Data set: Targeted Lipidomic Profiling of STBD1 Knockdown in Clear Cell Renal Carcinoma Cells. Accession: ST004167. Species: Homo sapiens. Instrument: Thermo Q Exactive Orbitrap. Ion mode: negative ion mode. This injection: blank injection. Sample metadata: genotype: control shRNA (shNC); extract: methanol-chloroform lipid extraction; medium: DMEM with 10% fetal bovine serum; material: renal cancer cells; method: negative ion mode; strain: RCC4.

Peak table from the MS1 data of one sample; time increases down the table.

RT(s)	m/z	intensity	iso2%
1161	315.2543	3.7e4	-
1161	519.8401	2.1e4	-
1161	241.7578	2.1e4	-
1161	283.2281	1.7e4	-
1161	608.1931	1.5e4	-
1161	436.8597	1.2e4	-
1161	405.2678	1.0e4	-
1163	1665.9542	1.3e4	-
1163	474.3094	1.2e4	-
1163	390.8703	1.2e4	-
1164	594.8432	1.3e4	-
1164	504.8473	1.1e4	-
1164	310.9314	1.0e4	-
1166	310.9057	1.3e4	-
1166	299.1504	1.1e4	-
1168	417.8330	1.2e4	-
1169	278.8298	5.5e4	-
1169	237.1084	1.3e4	-
1169	792.8605	1.1e4	-
1169	221.8786	1.1e4	-
1169	673.8753	1.1e4	-
1169	329.1526	1.0e4	-
1169	529.8690	1.0e4	-
1171	1165.9873	1.2e4	-
1171	342.2370	1.0e4	-
1172	269.1761	1.9e4	-
1172	820.7324	1.4e4	-
1172	419.0446	1.3e4	-
1172	236.9299	1.2e4	-
1172	335.0517	1.0e4	-
1174	298.2470	1.6e4	-
1174	756.7392	1.4e4	-
1174	385.9394	1.2e4	-
1174	311.1690	1.2e4	-
1174	363.8076	1.1e4	-
1174	219.8624	1.0e4	-
1174	703.7450	9.8e3	-
1176	207.1023	1.2e4	-
1176	212.0925	1.1e4	-
1176	662.8306	1.0e4	-
1177	451.8527	2.1e4	-
1177	289.1296	1.7e4	-
1177	267.1604	1.1e4	-
1179	429.1510	2.6e4	-
1179	229.1080	1.7e4	-
1179	498.9133	1.2e4	-
1179	557.7416	1.1e4	-
1180	211.1337	2.8e4	-
1180	345.1921	1.6e4	-
1180	317.1609	1.4e4	-
1180	239.0923	1.3e4	-
1180	208.0975	1.3e4	-
1180	656.6685	1.2e4	-
1180	287.2229	1.2e4	-
1182	664.7010	1.1e4	-
1184	537.1559	1.5e4	-
1184	303.1453	1.3e4	-
1184	497.1385	1.2e4	-
1184	448.8396	1.2e4	-
1184	206.0819	1.1e4	-
1184	223.0974	1.0e4	-
1185	588.6812	1.7e4	-
1185	556.8717	1.4e4	-
1185	461.8818	1.4e4	-
1185	315.1816	1.1e4	-
1185	283.1554	1.0e4	-
1187	522.6903	1.4e4	-
1189	368.8721	1.2e4	-
1189	390.8705	1.2e4	-
1189	270.1583	1.0e4	-
1190	492.8213	6.5e4	-
1190	521.9133	1.2e4	-
1190	219.0661	1.2e4	-
1190	551.8119	1.0e4	-
1190	390.8814	9.7e3	-
1192	315.8777	2.6e4	-
1192	269.1396	1.8e4	-
1192	567.7703	1.7e4	-
1192	452.7064	1.3e4	-
1192	566.9007	1.1e4	-
1194	606.1960	1.6e4	-
1195	673.8756	1.6e4	-
1195	511.9006	1.2e4	-
1195	218.9309	9.6e3	-
1197	212.9106	2.0e4	-
1197	688.7513	1.9e4	-
1197	385.9532	1.0e4	-
1197	710.7600	9.7e3	-
1198	552.7770	2.6e4	-
1198	309.2075	1.5e4	-
1198	285.1709	1.3e4	-
1198	242.9435	9.6e3	-
1200	489.7536	1.2e4	-
1200	239.7603	1.1e4	-
1200	654.7985	1.1e4	-
1201	454.1352	3.9e4	-
1201	530.7223	2.5e4	-
1201	457.3176	1.8e4	-
1201	213.0766	1.6e4	-
1201	417.8333	1.2e4	-
